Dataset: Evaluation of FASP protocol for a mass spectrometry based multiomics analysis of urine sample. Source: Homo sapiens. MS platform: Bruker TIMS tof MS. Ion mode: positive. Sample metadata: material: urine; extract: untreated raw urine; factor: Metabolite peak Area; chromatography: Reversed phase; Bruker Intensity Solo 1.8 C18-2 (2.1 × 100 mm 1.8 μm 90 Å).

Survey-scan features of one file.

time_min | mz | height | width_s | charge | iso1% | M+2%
2.30 | 411.144 | 2.7e3 | 8 | - | - | -
2.30 | 129.016 | 2.6e3 | 20 | - | - | -
2.32 | 214.079 | 8.6e3 | 2 | - | - | -
2.32 | 71.059 | 6.7e3 | 2 | - | - | -
2.32 | 43.017 | 6.6e3 | 2 | - | - | -
2.32 | 45.033 | 6.3e3 | 3 | - | - | -
2.32 | 84.079 | 5.9e3 | 3 | - | - | -
2.32 | 329.068 | 5.5e3 | 7 | 1 | 16 | -
2.32 | 378.084 | 5.3e3 | 13 | - | - | -
2.32 | 714.136 | 5.1e3 | 3 | 1 | 30 | -
2.32 | 42.033 | 4.7e3 | 2 | - | - | -
2.32 | 217.115 | 4.4e3 | 4 | - | - | -
2.32 | 43.028 | 4.0e3 | 2 | - | - | -
2.32 | 114.053 | 3.9e3 | 10 | - | - | -
2.32 | 305.070 | 3.8e3 | 5 | 1 | 25 | -
2.32 | 71.048 | 3.8e3 | 3 | - | - | -
2.32 | 55.028 | 3.7e3 | 2 | - | - | -
2.32 | 529.083 | 3.3e3 | 10 | - | - | -
2.32 | 88.038 | 3.3e3 | 3 | - | - | -
2.32 | 44.049 | 3.3e3 | 2 | - | - | -
2.32 | 546.109 | 3.1e3 | 3 | - | - | -
2.32 | 197.052 | 2.7e3 | 2 | - | - | -
2.32 | 55.017 | 2.6e3 | 2 | - | - | -
2.32 | 473.095 | 2.5e3 | 2 | - | - | -
2.32 | 124.073 | 2.3e3 | 3 | - | - | -
2.32 | 57.069 | 2.1e3 | 4 | - | - | -
2.32 | 41.038 | 2.0e3 | 3 | - | - | -
2.34 | 420.191 | 5.9e3 | 9 | - | - | -
2.34 | 274.088 | 2.4e3 | 18 | - | - | -
2.34 | 238.068 | 1.9e3 | 12 | - | - | -
2.35 | 121.038 | 4.5e3 | 9 | - | - | -
2.35 | 213.120 | 3.4e3 | 12 | 1 | 15 | -
2.35 | 273.080 | 2.1e3 | 6 | - | - | -
2.36 | 196.069 | 6.1e3 | 10 | 1 | 12 | -
2.36 | 438.973 | 2.9e3 | 10 | 1 | 26 | 24
2.36 | 240.131 | 2.7e3 | 9 | - | - | -
2.36 | 423.002 | 2.3e3 | 13 | - | - | -
2.38 | 291.078 | 3.5e3 | 11 | - | - | -
2.38 | 162.074 | 2.5e3 | 11 | - | - | -
2.38 | 615.026 | 2.0e3 | 10 | 1 | 23 | -
2.40 | 437.966 | 4.8e3 | 23 | - | - | -
2.40 | 134.042 | 4.4e3 | 11 | - | - | -
2.40 | 313.059 | 2.7e3 | 11 | - | - | -
2.40 | 360.135 | 8.9e3 | 10 | - | - | -
2.41 | 204.131 | 5.5e3 | 10 | - | - | -
2.42 | 345.135 | 2.9e3 | 11 | - | - | -
2.42 | 409.014 | 1.8e3 | 12 | 1 | 31 | -
2.43 | 245.092 | 5.5e3 | 9 | - | - | -
2.43 | 241.126 | 2.1e3 | 14 | - | - | -
2.44 | 227.135 | 4.0e3 | 22 | 1 | 15 | -
2.44 | 318.125 | 3.2e3 | 13 | 1 | 24 | -
2.47 | 344.086 | 1.9e3 | 14 | - | - | -
2.48 | 250.034 | 7.4e3 | 23 | - | - | -
2.48 | 147.074 | 2.9e3 | 12 | - | - | -
2.48 | 116.069 | 2.9e3 | 14 | - | - | -
2.48 | 214.116 | 2.1e3 | 13 | - | - | -
2.49 | 180.099 | 1.9e3 | 11 | - | - | -
2.51 | 203.119 | 4.0e3 | 45 | - | - | -
2.51 | 186.019 | 3.4e3 | 20 | - | - | -
2.51 | 288.067 | 2.1e3 | 30 | - | - | -
2.52 | 223.017 | 5.9e3 | 20 | 1 | 13 | 12
2.52 | 248.145 | 3.0e3 | 12 | 1 | 16 | -
2.54 | 230.183 | 6.0e3 | 15 | - | - | -
2.54 | 196.094 | 2.1e3 | 12 | - | - | -
2.55 | 273.140 | 2.2e3 | 14 | - | - | -
2.56 | 302.093 | 2.4e3 | 15 | 1 | 19 | -
2.56 | 204.029 | 1.9e3 | 24 | - | - | -
2.57 | 158.126 | 2.3e3 | 24 | - | - | -
2.60 | 195.023 | 2.1e3 | 18 | - | - | -
2.60 | 122.025 | 1.8e3 | 10 | - | - | -
2.61 | 317.075 | 3.0e3 | 17 | - | - | -
2.61 | 170.054 | 2.8e3 | 15 | 1 | 11 | -
2.61 | 160.106 | 2.7e3 | 14 | - | - | -
2.64 | 230.110 | 4.3e3 | 17 | 1 | 14 | 7
2.65 | 302.081 | 2.6e3 | 12 | - | - | -
2.66 | 184.105 | 3.3e3 | 14 | - | - | -
2.66 | 112.037 | 2.0e3 | 22 | - | - | -
2.67 | 182.126 | 1.9e3 | 9 | - | - | -
2.69 | 470.102 | 5.0e3 | 20 | - | - | -
2.70 | 201.084 | 6.4e3 | 21 | - | - | -
2.73 | 218.110 | 7.8e3 | 21 | - | - | -
2.73 | 159.074 | 3.1e3 | 18 | - | - | -
2.74 | 240.092 | 3.3e3 | 18 | - | - | -
2.74 | 127.059 | 2.1e3 | 8 | - | - | -
2.75 | 471.097 | 3.2e3 | 18 | - | - | -
2.79 | 259.100 | 3.3e3 | 13 | - | - | -
2.81 | 231.156 | 2.7e3 | 48 | - | - | -
2.82 | 370.167 | 2.9e3 | 11 | - | - | -
2.83 | 159.147 | 3.4e3 | 13 | - | - | -
2.85 | 342.143 | 5.4e3 | 17 | 1 | 23 | -
2.85 | 300.103 | 3.0e3 | 17 | - | - | -
2.85 | 211.141 | 1.9e3 | 14 | - | - | -
2.86 | 208.059 | 2.6e3 | 21 | - | - | -
2.86 | 86.095 | 1.8e3 | 10 | - | - | -
2.87 | 463.161 | 5.0e3 | 22 | - | - | -
2.93 | 221.061 | 2.7e3 | 18 | - | - | -
2.93 | 170.090 | 3.0e3 | 7 | - | - | -
2.93 | 361.203 | 2.2e3 | 10 | - | - | -
2.97 | 199.079 | 6.5e3 | 17 | - | - | -
2.98 | 153.038 | 3.9e3 | 10 | - | - | -
